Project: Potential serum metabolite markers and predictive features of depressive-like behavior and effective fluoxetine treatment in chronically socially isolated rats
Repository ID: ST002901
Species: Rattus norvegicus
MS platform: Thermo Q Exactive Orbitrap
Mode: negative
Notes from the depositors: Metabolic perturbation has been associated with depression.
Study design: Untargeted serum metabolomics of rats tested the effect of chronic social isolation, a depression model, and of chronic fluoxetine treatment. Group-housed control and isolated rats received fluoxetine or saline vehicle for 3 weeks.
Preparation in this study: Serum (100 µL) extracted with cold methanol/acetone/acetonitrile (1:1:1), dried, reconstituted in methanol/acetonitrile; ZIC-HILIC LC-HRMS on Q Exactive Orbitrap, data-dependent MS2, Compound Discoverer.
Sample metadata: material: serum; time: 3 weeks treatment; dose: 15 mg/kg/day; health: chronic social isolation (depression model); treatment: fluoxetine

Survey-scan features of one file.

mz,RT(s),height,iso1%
101.025,212,3.3e5,-
253.035,212,3.3e5,-
131.036,212,3.3e5,-
403.197,212,3.2e5,-
116.908,212,2.9e5,-
79.957,212,2.7e5,-
216.965,212,2.6e5,-
593.369,212,2.4e5,-
154.016,212,2.3e5,-
325.184,212,2.3e5,-
265.148,212,2.2e5,-
205.036,212,2.2e5,-
201.023,212,2.1e5,-
216.896,212,2.0e5,-
72.993,212,2.0e5,-
142.052,212,2.0e5,-
113.026,212,2.0e5,-
149.047,212,2.0e5,-
308.077,212,1.9e5,-
131.073,212,1.9e5,-
163.062,212,1.9e5,-
401.182,212,1.7e5,-
579.390,212,1.7e5,-
258.061,212,1.6e5,-
130.088,212,1.6e5,-
166.052,212,1.6e5,-
255.992,212,1.5e5,-
105.020,212,1.5e5,-
159.067,212,1.4e5,-
311.168,212,1.3e5,-
174.078,212,1.3e5,-
159.031,212,1.3e5,-
293.176,212,1.3e5,-
130.931,212,1.2e5,-
512.268,212,1.2e5,-
231.932,212,1.2e5,-
205.072,212,1.1e5,-
885.549,212,1.1e5,55
190.073,212,1.1e5,-
130.052,212,1.0e5,-
175.062,212,1.0e5,-
140.987,212,9.8e4,-
135.030,212,9.4e4,-
189.077,212,9.1e4,-
361.150,212,9.0e4,-
155.875,212,8.6e4,-
144.068,212,8.6e4,-
151.041,212,8.6e4,-
198.024,212,8.5e4,-
122.026,212,8.4e4,-
688.937,212,8.4e4,-
153.020,212,8.2e4,-
162.983,212,7.9e4,-
187.098,212,7.6e4,-
179.057,212,6.9e4,-
347.170,212,6.9e4,-
364.179,212,6.9e4,-
62.985,212,6.8e4,-
309.174,212,6.3e4,-
185.119,212,6.2e4,-
339.200,212,6.0e4,-
193.036,212,5.8e4,-
150.999,212,5.7e4,-
99.927,212,5.0e4,-
126.021,212,4.9e4,-
91.975,212,4.5e4,-
162.057,215,4.0e5,-
134.896,215,3.2e5,-
297.005,215,3.1e5,-
195.067,215,2.3e5,-
150.057,215,2.1e5,-
100.005,215,1.9e5,-
79.957,215,1.8e5,-
99.010,215,1.7e5,-
171.984,215,1.6e5,-
181.073,215,1.3e5,-
297.145,215,1.2e5,-
144.924,215,1.2e5,-
63.993,215,1.0e5,-
287.125,215,9.9e4,-
218.997,218,2.8e5,-
407.029,218,2.6e5,-
135.972,218,9.1e4,-
136.893,218,9.1e4,-
257.042,218,8.5e4,-
287.058,221,3.4e5,-
514.993,221,8.4e4,-
317.068,221,7.0e4,-
286.062,221,6.5e4,-
135.896,221,3.3e4,-
180.879,221,3.2e4,-
160.992,225,2.3e4,-
185.023,228,3.5e5,-
91.004,228,3.2e5,-
239.077,228,1.6e5,-
116.037,228,1.3e5,-
289.002,228,1.2e5,10
181.018,228,9.6e4,-
187.020,228,9.5e4,-
301.959,228,9.5e4,-
